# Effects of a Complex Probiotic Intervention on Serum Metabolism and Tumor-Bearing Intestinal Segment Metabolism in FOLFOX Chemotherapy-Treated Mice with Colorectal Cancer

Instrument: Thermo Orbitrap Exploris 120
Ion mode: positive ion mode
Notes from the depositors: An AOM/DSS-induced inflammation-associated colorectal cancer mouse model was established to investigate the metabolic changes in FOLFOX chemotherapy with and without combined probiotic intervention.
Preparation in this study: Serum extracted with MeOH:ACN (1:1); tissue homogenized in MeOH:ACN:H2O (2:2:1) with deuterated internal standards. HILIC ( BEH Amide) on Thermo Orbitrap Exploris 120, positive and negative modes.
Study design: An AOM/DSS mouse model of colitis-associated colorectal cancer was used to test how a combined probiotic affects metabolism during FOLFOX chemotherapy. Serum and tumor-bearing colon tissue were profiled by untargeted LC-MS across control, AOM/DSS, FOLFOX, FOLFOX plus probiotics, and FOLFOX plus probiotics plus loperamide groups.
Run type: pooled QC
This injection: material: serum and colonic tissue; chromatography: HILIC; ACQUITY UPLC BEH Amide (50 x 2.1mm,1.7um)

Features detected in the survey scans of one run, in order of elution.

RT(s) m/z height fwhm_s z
6 83.060 2.0e6 9 -
8 136.062 7.6e5 7 -
10 139.915 1.2e6 5 -
10 123.941 1.1e6 5 -
12 395.055 1.4e6 2 -
12 654.452 1.1e6 2 -
13 491.292 6.6e5 3 -
13 364.342 1.0e6 4 -
15 760.199 3.6e6 2 -
15 94.473 3.6e6 3 -
15 938.285 2.8e6 3 1
15 78.357 2.6e6 3 -
15 667.175 2.5e6 3 -
15 94.584 2.5e6 3 -
15 382.044 2.1e6 3 -
15 359.028 1.5e6 3 -
15 707.168 3.6e6 3 1
15 308.025 3.4e6 3 -
15 952.300 3.4e6 3 1
15 797.160 3.3e6 3 1
15 1147.325 3.3e6 3 1
15 322.077 3.2e6 3 -
15 429.088 2.5e6 3 -
15 167.055 2.2e6 3 -
15 501.086 2.1e6 3 -
15 764.177 2.0e6 3 -
15 684.557 1.9e6 3 -
15 1027.321 1.8e6 3 -
15 871.177 1.5e6 3 1
15 781.187 1.3e6 3 -
16 532.353 3.1e6 3 -
16 445.367 1.9e6 3 -
16 408.368 1.8e6 4 -
16 149.045 1.1e6 3 -
17 424.363 3.6e6 3 -
17 380.337 2.2e6 3 -
17 452.393 2.1e6 3 -
17 326.253 3.2e6 3 -
17 268.211 1.2e6 3 -
18 384.258 1.8e6 2 -
18 370.279 1.4e6 2 -
19 718.537 3.7e6 3 -
19 766.536 3.3e6 2 -
19 740.522 3.2e6 2 -
19 704.522 2.9e6 3 -
19 742.536 2.1e6 5 1
19 716.521 1.5e6 3 -
19 702.542 1.3e6 3 -
19 728.521 1.9e6 5 1
19 543.382 5.7e5 5 -
19 171.055 4.0e5 15 -
20 770.510 3.3e6 3 -
20 772.524 2.2e6 3 -
20 164.074 1.2e6 6 -
20 826.565 8.2e5 3 -
20 360.362 7.0e5 3 -
20 273.167 6.0e5 3 -
20 676.455 4.4e5 3 -
20 103.131 3.5e5 17 -
21 259.151 1.2e6 4 -
21 158.165 8.8e5 3 -
21 140.118 6.5e5 3 -
21 202.086 5.0e5 5 -
21 219.112 4.9e5 3 -
21 317.193 4.4e5 3 -
21 128.143 4.1e5 6 -
21 798.162 3.9e5 3 -
21 860.544 3.3e5 4 -
21 725.142 3.2e5 3 -
21 237.169 2.8e6 5 1
21 172.133 2.1e6 5 -
21 132.102 1.6e6 7 -
21 301.119 1.0e6 3 -
21 282.204 7.3e5 3 -
21 836.544 6.7e5 4 1
21 250.177 6.6e5 3 -
21 565.365 6.4e5 3 -
21 884.544 5.3e5 3 1
21 193.144 4.8e5 5 -
21 603.326 4.4e5 3 -
21 112.050 3.7e5 3 -
22 171.091 3.7e6 4 1
22 302.207 3.1e6 5 1
22 184.060 2.4e6 3 -
22 114.066 1.8e6 5 -
22 281.149 1.5e6 4 -
22 251.139 1.2e6 5 -
22 136.062 1.2e6 3 -
22 349.274 1.1e6 4 -
22 295.165 1.0e6 3 -
22 161.071 9.6e5 7 -
22 298.222 8.8e5 8 -
22 122.081 8.3e5 5 -
22 166.050 7.9e5 3 -
22 179.070 6.8e5 3 -
22 303.178 6.6e5 6 -
22 190.050 6.5e5 5 -
22 337.273 6.0e5 3 -
22 244.058 5.3e5 3 -
22 118.086 5.2e5 5 -
